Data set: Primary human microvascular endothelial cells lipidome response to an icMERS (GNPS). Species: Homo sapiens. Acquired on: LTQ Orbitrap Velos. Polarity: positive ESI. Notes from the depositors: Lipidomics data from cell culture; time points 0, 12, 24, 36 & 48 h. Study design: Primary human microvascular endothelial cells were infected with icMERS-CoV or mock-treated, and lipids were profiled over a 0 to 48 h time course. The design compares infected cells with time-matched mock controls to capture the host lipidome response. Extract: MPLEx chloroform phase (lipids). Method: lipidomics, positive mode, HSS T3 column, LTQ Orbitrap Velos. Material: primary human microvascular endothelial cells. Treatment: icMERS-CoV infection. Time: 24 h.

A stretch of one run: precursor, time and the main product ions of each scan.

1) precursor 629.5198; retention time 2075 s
1. 363.2735 19
2. 364.2814 9
3. 388.2808 7
4. 431.3357 214
5. 444.3448 8
6. 461.3338 30
7. 475.3985 72
8. 487.3980 30
9. 500.4059 10
10. 517.3962 424
11. 543.4604 88
12. 555.4600 6
13. 556.4689 7
14. 557.4762 10
15. 573.4596 6
16. 614.4982 20
17. 629.5214 1000

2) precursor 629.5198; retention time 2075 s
1. 341.3622 13
2. 364.3416 33
3. 431.3762 187
4. 461.3726 46
5. 475.4642 31
6. 476.5373 11
7. 487.4605 74
8. 500.4586 12
9. 517.4460 1000
10. 518.2411 37
11. 543.5386 152
12. 573.4815 15
13. 599.6960 19
14. 614.6400 11

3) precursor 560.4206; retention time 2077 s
1. 251.2297 68
2. 399.2439 59
3. 420.3318 102
4. 441.4352 133
5. 448.3008 72
6. 459.4282 57
7. 473.2790 1000
8. 475.4512 79
9. 476.3678 104
10. 483.2350 64
11. 500.4562 58
12. 502.5911 141
13. 503.4781 101
14. 504.4282 342
15. 514.6121 103
16. 515.3941 217
17. 524.6038 72
18. 525.4967 175
19. 528.5013 62
20. 541.6501 297
21. 542.4873 796
22. 543.4987 690

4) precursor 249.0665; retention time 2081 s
1. 97.1144 43
2. 112.9869 29
3. 117.1333 25
4. 121.0116 74
5. 127.0557 43
6. 132.0907 61
7. 135.1737 38
8. 137.1769 122
9. 142.0536 28
10. 155.0149 32
11. 161.1029 102
12. 163.1983 48
13. 179.1845 244
14. 189.1959 71
15. 191.1400 164
16. 193.0894 166
17. 203.2072 106
18. 207.1829 70
19. 221.0321 132
20. 221.7487 57
21. 231.1633 1000
22. 232.1765 35

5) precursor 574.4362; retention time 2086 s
1. 227.2668 89
2. 309.2924 125
3. 402.3477 87
4. 461.4432 167
5. 473.2872 234
6. 474.5619 126
7. 489.5165 101
8. 511.3215 135
9. 515.4528 309
10. 516.5240 406
11. 517.5944 89
12. 518.3032 205
13. 519.1392 96
14. 529.3563 664
15. 538.2365 189
16. 539.3819 198
17. 542.4310 114
18. 555.5494 264
19. 556.5707 1000
20. 557.5403 427
21. 558.4767 101
22. 565.7937 194

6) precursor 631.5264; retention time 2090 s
1. 363.2727 7
2. 364.2778 9
3. 431.3357 24
4. 432.3385 58
5. 433.3419 37
6. 462.3383 7
7. 475.3974 23
8. 476.4024 62
9. 477.4055 33
10. 488.3997 6
11. 489.4034 7
12. 501.4075 6
13. 502.4156 5
14. 517.3959 22
15. 518.3999 149
16. 519.4027 134
17. 544.4647 21
18. 545.4662 25
19. 558.4825 6
20. 559.4857 6
21. 616.5081 10
22. 631.5289 1000

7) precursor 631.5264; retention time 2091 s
1. 364.3421 26
2. 365.3449 31
3. 431.4131 68
4. 432.3978 145
5. 433.3670 66
6. 462.3820 32
7. 463.4034 20
8. 475.4235 37
9. 476.4530 73
10. 477.4483 35
11. 487.4529 15
12. 488.4717 55
13. 489.4595 37
14. 501.4663 18
15. 517.4885 190
16. 518.4767 1000
17. 519.4182 718
18. 543.6727 19
19. 544.5312 104
20. 545.5181 87
21. 601.5887 19
22. 615.6733 17

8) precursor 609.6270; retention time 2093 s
1. 227.2143 19
2. 283.2703 17
3. 298.2884 198
4. 312.3024 1000
5. 313.1113 19
6. 355.0349 84
7. 495.3747 18
8. 497.3254 11
9. 519.5704 12
10. 549.5993 14
11. 551.5436 19
12. 552.6889 13
13. 553.4042 137
14. 554.4097 46
15. 591.4720 72
16. 592.5051 60
17. 598.0361 37

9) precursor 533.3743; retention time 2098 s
1. 163.2027 26
2. 337.1492 29
3. 338.2284 30
4. 347.3519 31
5. 362.9956 23
6. 391.1957 41
7. 421.4133 59
8. 432.8672 32
9. 433.5260 39
10. 445.4074 33
11. 457.3988 60
12. 459.4675 48
13. 473.4235 225
14. 474.4509 227
15. 475.5202 250
16. 477.4058 99
17. 497.5708 107
18. 498.3861 26
19. 501.4311 26
20. 503.4484 33
21. 515.5094 1000
22. 516.4702 115

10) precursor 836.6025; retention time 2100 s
1. 199.1379 35
2. 227.1799 1000
3. 255.1711 67
4. 359.2896 14
5. 487.4023 46
6. 531.3552 18
7. 651.5411 663
8. 749.6025 25
9. 777.6691 21
10. 818.6246 50
11. 819.5789 234

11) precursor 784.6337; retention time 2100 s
1. 120.9656 127
2. 121.1001 27
3. 124.9999 55
4. 140.0258 26
5. 184.0727 1000
6. 196.1512 29
7. 207.9976 331
8. 305.1286 152
9. 312.3250 446
10. 312.3624 121
11. 329.9641 28
12. 361.1914 901
13. 408.8332 27
14. 417.2552 254
15. 539.1418 29
16. 577.5152 83
17. 703.5046 27

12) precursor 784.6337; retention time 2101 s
1. 184.1550 20
2. 207.9651 15
3. 298.2988 12
4. 312.3370 161
5. 361.2053 20
6. 417.2227 106
7. 473.3018 1000
8. 599.5546 25
9. 697.4485 16
10. 766.6532 25

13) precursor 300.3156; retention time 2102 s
1. 139.0208 45
2. 165.1858 49
3. 173.2205 48
4. 202.2170 51
5. 215.2063 56
6. 216.7608 69
7. 224.1530 44
8. 238.2516 41
9. 240.1885 94
10. 255.0949 72
11. 265.7050 67
12. 272.3177 434
13. 282.3391 1000
14. 283.3547 357
15. 291.0935 94
16. 291.7981 45

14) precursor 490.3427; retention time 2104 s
1. 123.0810 275
2. 151.1478 304
3. 170.0223 245
4. 212.8151 233
5. 252.2596 236
6. 272.8240 241
7. 300.0896 223
8. 305.8117 277
9. 378.2952 1000
10. 414.4127 233

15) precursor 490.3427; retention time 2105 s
1. 140.1708 12
2. 149.1048 12
3. 165.0999 13
4. 184.0906 12
5. 220.1671 16
6. 329.1913 98
7. 351.4267 18
8. 378.3933 62
9. 391.2245 14
10. 413.1368 26
11. 416.3632 29
12. 432.4823 45
13. 433.4005 31
14. 434.4077 90
15. 445.4369 19
16. 454.4231 40
17. 455.3237 190
18. 471.4153 39
19. 472.4516 491
20. 473.3251 1000
21. 474.4156 33
22. 475.7379 22

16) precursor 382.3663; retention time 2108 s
1. 95.0848 52
2. 97.1004 38
3. 98.0960 32
4. 109.1006 64
5. 111.1163 22
6. 116.0700 18
7. 123.1163 36
8. 270.3150 20
9. 282.3147 252
10. 284.2941 53
11. 298.3096 34
12. 312.3253 78
13. 321.3130 19
14. 322.3457 207
15. 323.3297 1000
16. 324.3266 21
17. 336.3607 40
18. 340.3563 73
19. 352.3556 69
20. 354.3721 593
21. 364.3318 159
22. 364.3462 158

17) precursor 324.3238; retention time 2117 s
1. 83.1016 54
2. 95.0775 62
3. 99.0152 42
4. 125.1580 42
5. 137.1577 121
6. 139.0958 69
7. 163.1634 44
8. 167.1075 39
9. 191.2161 41
10. 223.2377 41
11. 241.3037 60
12. 249.1716 44
13. 253.2571 37
14. 255.2032 73
15. 257.2449 687
16. 267.2832 84
17. 279.2948 92
18. 280.1616 95
19. 282.3284 37
20. 289.3343 240
21. 293.2999 53
22. 307.2932 1000

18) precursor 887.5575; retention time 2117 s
1. 95.0848 31
2. 105.1117 35
3. 184.0730 102
4. 227.1999 1000
5. 228.2033 773
6. 229.2061 291
7. 230.2095 48
8. 235.2085 28
9. 255.2300 32
10. 282.0363 27
11. 283.0184 330
12. 284.0197 43
13. 287.1136 41
14. 337.9224 28
15. 341.3010 35
16. 605.5478 74
17. 627.5272 57
18. 647.0169 36
19. 703.9436 37
20. 747.3660 29
21. 748.5506 34
22. 847.5546 31

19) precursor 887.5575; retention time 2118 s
1. 227.1976 181
2. 228.1831 146
3. 229.1995 61
4. 282.9732 93
5. 341.2769 36
6. 343.3306 48
7. 360.0974 22
8. 495.3723 23
9. 604.4728 25
10. 605.6328 22
11. 625.6075 25
12. 627.5797 1000
13. 702.7117 65
14. 795.8188 26
15. 796.6425 40
16. 800.6440 34
17. 801.6548 24
18. 824.6976 26
19. 828.5905 47
20. 829.4454 30
21. 869.8349 228
22. 870.7646 57

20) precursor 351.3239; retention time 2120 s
1. 95.0849 679
2. 97.1006 378
3. 109.1007 869
4. 111.1164 343
5. 113.0592 287
6. 123.1164 960
7. 137.0957 190
8. 137.1321 1000
9. 141.0908 169
10. 151.1477 457
11. 155.1063 168
12. 165.1268 303
13. 165.1633 330
14. 179.1427 229
15. 179.1791 312
16. 183.1375 609
17. 193.1580 211
18. 207.1736 240
19. 249.2204 260
20. 315.3036 211
21. 333.3141 604
22. 351.3210 791

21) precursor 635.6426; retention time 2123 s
1. 119.9451 23
2. 119.9499 24
3. 136.0592 26
4. 184.0739 59
5. 215.1158 32
6. 319.0005 29
7. 364.1419 29
8. 439.1727 34
9. 439.2253 31
10. 467.1953 302
11. 507.4189 29
12. 512.7473 29
13. 523.2594 1000
14. 535.2849 32
15. 546.7623 32
16. 579.3223 134

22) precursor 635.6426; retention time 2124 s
1. 298.2628 149
2. 298.9706 11
3. 321.3330 38
4. 338.3868 1000
5. 523.3701 57
6. 577.5718 23
7. 579.3583 307
8. 580.4378 59
9. 617.6697 43
10. 618.5339 48

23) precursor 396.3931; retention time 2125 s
1. 95.1112 47
2. 123.1188 37
3. 124.1411 30
4. 151.1600 41
5. 192.2305 59
6. 233.2439 35
7. 234.1794 39
8. 282.3342 38
9. 298.2679 91
10. 327.3127 153
11. 336.3165 121
12. 337.3489 46
13. 338.4184 54
14. 340.3590 37
15. 350.4055 82
16. 351.4099 36
17. 354.4159 342
18. 360.4367 122
19. 361.4260 42
20. 368.3536 286
21. 378.3634 1000
22. 379.4033 130

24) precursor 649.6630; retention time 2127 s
1. 184.0460 11
2. 312.2944 1000
3. 312.9472 52
4. 338.3546 371
5. 340.0142 12
6. 589.5844 46
7. 592.6502 12
8. 593.3356 28
9. 631.6318 46
10. 632.5875 49
11. 641.0848 14

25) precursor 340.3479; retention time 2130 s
1. 97.1227 19
2. 125.1311 14
3. 149.1230 14
4. 150.1284 16
5. 164.1691 15
6. 178.1504 14
7. 185.1605 18
8. 213.2415 15
9. 227.2421 21
10. 228.2753 25
11. 241.2168 29
12. 242.2155 31
13. 255.2612 28
14. 256.3231 26
15. 270.2765 28
16. 284.2312 30
17. 296.3239 124
18. 303.2960 42
19. 304.3681 68
20. 305.3007 477
21. 322.3302 134
22. 323.3145 1000

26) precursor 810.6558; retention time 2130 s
1. 120.9654 173
2. 184.0729 1000
3. 193.1189 38
4. 207.9975 937
5. 227.2003 107
6. 247.0068 33
7. 338.3440 36
8. 339.2895 98
9. 361.1963 68
10. 370.2128 34
11. 374.2691 33
12. 417.2525 61
13. 447.9822 33
14. 480.8528 36
15. 481.4467 33
16. 489.8923 33
17. 573.7765 31
18. 585.1354 37
19. 603.5336 299
20. 625.5148 248
21. 670.1090 38
22. 779.9147 31

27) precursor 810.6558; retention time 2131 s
1. 184.2023 11
2. 207.9868 17
3. 338.3050 79
4. 361.1722 34
5. 417.1956 123
6. 473.3176 1000
7. 474.0321 30
8. 603.7581 19
9. 625.5667 157
10. 712.7615 12
11. 723.5577 17
12. 752.5113 11
13. 792.6960 36
14. 793.6931 21

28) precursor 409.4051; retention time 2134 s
1. 95.0680 68
2. 97.0741 60
3. 109.0780 113
4. 111.0865 84
5. 123.1147 149
6. 125.1014 87
7. 137.1341 81
8. 151.1441 153
9. 165.1432 122
10. 191.1417 44
11. 193.1917 102
12. 207.2232 60
13. 221.2390 32
14. 249.2318 42
15. 265.1639 38
16. 267.3307 36
17. 293.3264 29
18. 349.3173 59
19. 353.2477 65
20. 373.3773 200
21. 391.3719 1000
22. 392.3042 76

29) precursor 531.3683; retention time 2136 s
1. 227.1025 41
2. 239.1807 26
3. 247.2840 30
4. 265.1736 43
5. 291.2035 31
6. 317.2669 26
7. 325.1616 91
8. 418.2344 42
9. 419.3364 97
10. 429.5024 37
11. 457.3615 49
12. 459.3821 35
13. 471.5264 26
14. 473.3351 104
15. 474.4562 120
16. 475.3099 852
17. 485.7754 43
18. 486.4297 76
19. 489.3312 55
20. 495.5710 90
21. 513.3547 1000
22. 514.2802 185

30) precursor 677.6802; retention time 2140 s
1. 184.0583 39
2. 312.3634 31
3. 313.3559 21
4. 321.3199 23
5. 322.3122 48
6. 323.2995 37
7. 338.3304 589
8. 339.2936 1000
9. 340.2997 615
10. 489.3179 17
11. 555.5023 20
12. 565.3853 72
13. 601.5012 35
14. 617.5076 32
15. 619.5410 62
16. 621.3485 103
17. 622.4185 35
18. 659.5797 189
19. 660.5695 135
20. 661.5574 153
21. 666.1724 23
22. 668.9667 24

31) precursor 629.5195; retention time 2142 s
1. 364.3177 34
2. 431.3516 187
3. 461.3828 49
4. 475.4914 23
5. 487.4678 71
6. 500.4483 11
7. 517.4406 1000
8. 518.1918 31
9. 543.4693 157
10. 573.4737 12
11. 599.5961 19
12. 614.5111 10

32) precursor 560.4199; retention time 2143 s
1. 181.2032 65
2. 251.0872 59
3. 417.4431 82
4. 430.3169 69
5. 460.3859 58
6. 473.4139 1000
7. 474.4490 84
8. 476.4296 208
9. 499.4053 75
10. 500.3121 82
11. 501.4995 69
12. 502.5260 129
13. 503.3579 146
14. 504.4890 230
15. 515.4437 119
16. 517.5069 59
17. 524.5775 93
18. 525.4871 170
19. 541.5635 274
20. 542.5489 686
21. 543.5233 494
22. 551.9617 116

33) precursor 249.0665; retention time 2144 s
1. 107.1280 26
2. 109.0579 98
3. 119.1533 31
4. 123.1673 380
5. 125.0882 51
6. 133.1149 86
7. 136.1665 31
8. 137.1821 88
9. 139.1855 37
10. 149.1394 154
11. 151.1663 215
12. 163.1894 101
13. 173.2116 43
14. 175.2180 75
15. 176.1812 127
16. 179.0329 125
17. 189.2376 137
18. 203.2196 94
19. 207.2445 225
20. 221.1929 188
21. 231.1697 1000
22. 231.9531 50

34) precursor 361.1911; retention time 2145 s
1. 207.2328 11
2. 249.1100 23
3. 250.1519 16
4. 305.1720 617
5. 306.1600 1000
6. 344.3719 34
7. 345.3143 15

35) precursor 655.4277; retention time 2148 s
1. 171.1096 54
2. 255.1921 50
3. 269.1476 53
4. 297.2609 76
5. 311.2211 61
6. 341.3224 97
7. 369.2532 49
8. 371.1895 128
9. 543.4500 1000
10. 553.4980 118
11. 567.9265 48
12. 581.7712 54
13. 595.4205 117
14. 596.4665 93
15. 597.5967 280
16. 599.3255 313
17. 609.6921 62
18. 627.4484 58
19. 636.7987 51
20. 637.5067 419
21. 638.4591 178
22. 646.7505 48

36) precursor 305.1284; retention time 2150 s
1. 135.1350 12
2. 151.1386 15
3. 179.1952 12
4. 249.0791 1000
5. 250.1003 24
6. 287.2714 38

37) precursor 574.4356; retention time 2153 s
1. 227.2118 768
2. 228.1834 420
3. 255.2036 1000
4. 256.1693 367
5. 420.4452 75
6. 427.3060 78
7. 455.5021 110
8. 462.5088 95
9. 473.4069 173
10. 505.3543 84
11. 514.5878 92
12. 515.5400 148
13. 516.4987 231
14. 517.5381 134
15. 518.4407 189
16. 519.1752 93
17. 529.4869 228
18. 539.4146 104
19. 555.5903 191
20. 556.5109 803
21. 557.5379 562
22. 565.4301 264

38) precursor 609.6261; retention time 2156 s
1. 108.9968 56
2. 123.9013 55
3. 135.0789 83
4. 152.8746 64
5. 184.0738 86
6. 219.8580 63
7. 221.0816 66
8. 298.3099 310
9. 312.3248 1000
10. 355.0663 124
11. 397.0866 57
12. 398.1389 63
13. 401.3417 56
14. 429.7573 62
15. 439.2008 273
16. 479.2308 224
17. 495.2613 219
18. 497.2390 302
19. 535.2951 268
20. 553.3056 703
21. 554.2972 97
22. 591.3555 284

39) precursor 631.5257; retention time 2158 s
1. 364.2950 23
2. 365.2872 27
3. 431.3534 66
4. 432.3669 152
5. 433.3757 87
6. 462.3715 38
7. 463.3490 22
8. 475.5441 24
9. 476.4365 48
10. 477.4843 25
11. 487.4046 20
12. 488.4340 61
13. 489.4793 43
14. 517.4714 204
15. 518.4421 1000
16. 519.3922 709
17. 543.5745 22
18. 544.4947 111
19. 545.4722 104
20. 600.5195 18
21. 601.5902 18
22. 613.6074 17

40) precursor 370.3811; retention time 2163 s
1. 125.1073 17
2. 167.1830 24
3. 207.1448 11
4. 296.2987 60
5. 314.3554 418
6. 316.3406 12
7. 317.3690 18
8. 324.3235 43
9. 325.3853 70
10. 328.2642 14
11. 334.3693 85
12. 335.3562 164
13. 338.3063 12
14. 341.7269 13
15. 342.3799 38
16. 352.3870 1000
17. 353.3482 156
18. 355.1645 19

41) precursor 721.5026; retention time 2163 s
1. 96.0279 48
2. 98.0708 51
3. 148.9605 51
4. 177.9694 62
5. 178.2202 56
6. 183.7922 52
7. 184.0728 1000
8. 185.0757 127
9. 382.7902 66
10. 491.6956 70
11. 549.2432 62
12. 551.3300 187

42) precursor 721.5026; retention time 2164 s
1. 184.1328 636
2. 309.2304 198
3. 424.1688 189
4. 491.4604 237
5. 530.4382 187
6. 531.2815 186
7. 533.3792 201
8. 536.5493 217
9. 591.4030 281
10. 601.8236 269
11. 606.6407 292
12. 609.3883 268
13. 633.4957 207
14. 647.6584 275
15. 660.0448 268
16. 661.4859 612
17. 663.4940 851
18. 675.4536 238
19. 676.4404 230
20. 685.5510 239
21. 703.4963 1000
22. 704.5919 521

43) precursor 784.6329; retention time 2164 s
1. 120.8353 18
2. 120.9657 76
3. 184.0729 1000
4. 207.9976 491
5. 233.0602 18
6. 262.1115 18
7. 276.8344 18
8. 277.2864 19
9. 284.0605 20
10. 305.1255 39
11. 312.3248 300
12. 348.2443 20
13. 361.1916 866
14. 417.2539 781
15. 473.3163 218
16. 542.9607 18
17. 577.5162 143
18. 590.4186 20
19. 599.5024 49
20. 656.6829 22
21. 695.7789 23
22. 752.9475 23

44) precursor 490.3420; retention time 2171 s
1. 117.8579 28
2. 123.1165 63
3. 134.8403 27
4. 160.0192 30
5. 167.1335 29
6. 247.8079 32
7. 265.9635 27
8. 267.7941 28
9. 284.7697 34
10. 320.1089 34
11. 321.1243 91
12. 322.1295 148
13. 336.3615 62
14. 350.1531 28
15. 377.1869 371
16. 378.1899 1000
17. 434.2509 306

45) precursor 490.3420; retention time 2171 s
1. 123.1280 13
2. 157.1420 10
3. 193.1344 24
4. 252.2084 16
5. 336.2552 13
6. 346.7397 11
7. 377.1585 15
8. 378.2779 89
9. 409.3984 17
10. 416.3149 13
11. 427.3154 14
12. 430.3994 12
13. 433.1572 183
14. 434.2485 1000
15. 447.3287 16
16. 448.3943 12
17. 454.5332 11
18. 455.3857 40
19. 471.5396 13
20. 472.4477 148
21. 473.4232 221
22. 484.3752 11

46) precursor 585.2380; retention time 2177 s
1. 211.1165 130
2. 339.9850 85
3. 419.2223 37
4. 441.2645 36
5. 442.2905 51
6. 475.1996 105
7. 527.6713 15
8. 528.7840 16
9. 529.4417 72
10. 565.8306 14
11. 566.7805 61
12. 568.0929 1000
13. 569.0614 11

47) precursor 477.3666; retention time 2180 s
1. 109.0528 65
2. 123.1111 52
3. 151.0973 111
4. 165.1645 48
5. 179.1737 29
6. 191.2351 33
7. 193.1865 53
8. 251.2447 32
9. 265.2505 27
10. 300.2488 63
11. 335.2784 38
12. 349.2891 41
13. 365.2985 28
14. 389.2935 28
15. 419.4318 50
16. 420.2526 65
17. 421.2527 169
18. 431.4868 31
19. 441.4862 91
20. 458.7122 73
21. 459.4244 1000
22. 460.2951 72

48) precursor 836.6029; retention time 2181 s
1. 199.2242 13
2. 227.1568 1000
3. 255.2188 38
4. 283.2786 17
5. 487.2648 36
6. 531.2871 15
7. 637.4359 11
8. 651.5644 370
9. 777.5204 12
10. 818.7643 33
11. 819.6392 212

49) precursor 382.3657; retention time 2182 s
1. 98.1029 50
2. 254.2997 28
3. 268.2639 48
4. 270.3275 42
5. 282.3056 61
6. 284.3489 253
7. 298.3354 33
8. 308.3308 83
9. 312.3522 23
10. 320.9966 27
11. 323.3408 365
12. 324.3553 58
13. 325.3459 35
14. 326.2526 28
15. 327.1205 116
16. 336.3377 21
17. 337.3310 50
18. 352.3794 50
19. 354.3650 1000
20. 364.3203 865
21. 365.4178 120
22. 382.3708 509

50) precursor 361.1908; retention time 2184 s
1. 249.2166 23
2. 305.1218 1000
3. 306.2677 19
4. 343.3786 19

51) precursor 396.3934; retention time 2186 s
1. 130.1523 63
2. 137.1302 37
3. 165.1608 55
4. 192.1831 43
5. 267.3303 58
6. 276.3341 35
7. 280.3406 46
8. 310.3562 53
9. 322.3542 36
10. 327.3221 161
11. 335.3957 38
12. 338.3899 90
13. 340.3578 56
14. 350.3967 80
15. 354.4394 522
16. 360.3823 103
17. 361.3275 37
18. 364.3952 44
19. 368.3927 210
20. 369.3970 50
21. 378.4070 1000
22. 379.3274 165

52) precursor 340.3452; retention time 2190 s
1. 135.1617 11
2. 137.1384 17
3. 157.1759 11
4. 164.2057 17
5. 165.1938 11
6. 171.2133 11
7. 184.2177 11
8. 185.2072 22
9. 192.2112 14
10. 198.2365 10
11. 207.2062 12
12. 212.2093 13
13. 213.2459 23
14. 227.2653 23
15. 228.2795 17
16. 242.2877 29
17. 255.2838 22
18. 269.2457 20
19. 284.3516 34
20. 296.3601 36
21. 323.3755 1000

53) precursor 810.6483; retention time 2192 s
1. 95.0329 21
2. 95.0846 39
3. 120.9658 98
4. 121.0999 33
5. 124.9992 32
6. 184.0728 1000
7. 207.9976 803
8. 227.1990 54
9. 265.2517 40
10. 294.0840 24
11. 338.3369 76
12. 339.2896 104
13. 361.1902 43
14. 412.1417 29
15. 587.2380 36
16. 603.5329 264
17. 625.5162 261
18. 669.6700 28
19. 771.5575 24
20. 788.0729 27
21. 810.6402 26

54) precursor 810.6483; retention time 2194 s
1. 207.9450 22
2. 338.3439 31
3. 361.2352 29
4. 417.2441 104
5. 473.3161 1000
6. 603.6827 20
7. 625.5812 192
8. 712.7093 24
9. 723.6532 34
10. 792.6871 45
11. 793.7303 28

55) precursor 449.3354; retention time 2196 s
1. 123.0827 79
2. 137.0874 44
3. 151.1158 57
4. 165.0305 30
5. 177.1248 36
6. 191.1397 28
7. 207.2410 28
8. 219.2224 31
9. 263.2949 29
10. 265.2613 33
11. 305.3418 39
12. 335.3446 33
13. 365.2560 36
14. 389.4496 58
15. 391.4552 88
16. 393.0838 74
17. 404.4551 29
18. 407.3205 33
19. 413.3967 89
20. 419.3564 183
21. 431.3686 1000
22. 432.4019 80

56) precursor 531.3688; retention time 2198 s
1. 151.1909 49
2. 253.2745 35
3. 283.2528 37
4. 357.1296 49
5. 382.3481 64
6. 401.4639 36
7. 419.2888 56
8. 431.4980 49
9. 443.2793 35
10. 457.4351 73
11. 459.4212 261
12. 473.5073 172
13. 474.4872 66
14. 475.4088 822
15. 485.5945 144
16. 486.4860 127
17. 487.4390 56
18. 495.5561 75
19. 499.5657 77
20. 501.3850 50
21. 513.3748 1000
22. 514.3207 78

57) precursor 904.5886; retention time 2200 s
1. 286.9767 292
2. 323.3717 156
3. 536.7430 161
4. 620.2473 161
5. 644.6602 213
6. 645.6502 312
7. 689.4250 166
8. 719.8154 244
9. 785.5019 210
10. 799.2110 167
11. 813.5632 575
12. 817.6218 479
13. 821.2805 188
14. 842.9554 173
15. 844.7003 199
16. 845.7460 238
17. 855.7243 156
18. 869.4190 161
19. 874.8362 194
20. 886.7893 1000
21. 887.6785 780
22. 895.4464 177

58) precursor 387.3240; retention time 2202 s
1. 105.1026 21
2. 135.1447 21
3. 163.1528 27
4. 173.1678 77
5. 191.1683 25
6. 201.0838 1000
7. 202.1957 36
8. 205.2310 18
9. 219.1334 93
10. 233.2273 19
11. 243.2775 16
12. 261.1832 37
13. 263.1249 15
14. 275.2747 17
15. 281.1396 16
16. 285.2800 15
17. 303.1705 18
18. 329.2527 16
19. 331.2166 64
20. 352.3556 23
21. 369.2783 211
22. 370.3340 736

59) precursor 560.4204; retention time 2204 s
1. 219.0835 48
2. 420.3357 169
3. 442.2650 56
4. 455.1452 57
5. 473.2483 1000
6. 475.4265 66
7. 476.3606 295
8. 486.3123 64
9. 497.3692 52
10. 500.5078 69
11. 501.5121 43
12. 502.5523 176
13. 503.5650 46
14. 504.4091 92
15. 514.3208 51
16. 515.3776 123
17. 517.3480 79
18. 525.4941 75
19. 541.7804 258
20. 542.5587 675
21. 543.4624 432
22. 552.0353 64

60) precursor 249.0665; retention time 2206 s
1. 107.1356 68
2. 125.0026 67
3. 127.0295 68
4. 135.9999 70
5. 137.1259 114
6. 147.1113 57
7. 149.1716 145
8. 163.1854 122
9. 165.1939 174
10. 167.1673 49
11. 175.1535 198
12. 176.1526 143
13. 179.2266 88
14. 191.1870 74
15. 196.2065 56
16. 200.7749 46
17. 203.2340 151
18. 207.2543 78
19. 213.1767 94
20. 221.2399 67
21. 231.1651 1000
22. 232.0208 83

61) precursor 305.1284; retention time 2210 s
1. 249.0669 1000
2. 305.1291 654

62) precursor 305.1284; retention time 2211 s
1. 175.2025 10
2. 249.0480 1000
3. 250.1747 14
4. 287.3077 45

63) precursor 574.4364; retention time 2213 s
1. 227.1737 1000
2. 228.2778 269
3. 255.2629 750
4. 256.2361 405
5. 257.3163 117
6. 355.2326 93
7. 427.3935 134
8. 461.4747 185
9. 462.4611 124
10. 473.3185 199
11. 511.4325 80
12. 515.5181 218
13. 516.5024 325
14. 517.4799 103
15. 518.5849 410
16. 529.4679 180
17. 538.2896 162
18. 539.4076 131
19. 555.6122 236
20. 556.5765 965
21. 557.5471 663
22. 565.7074 429
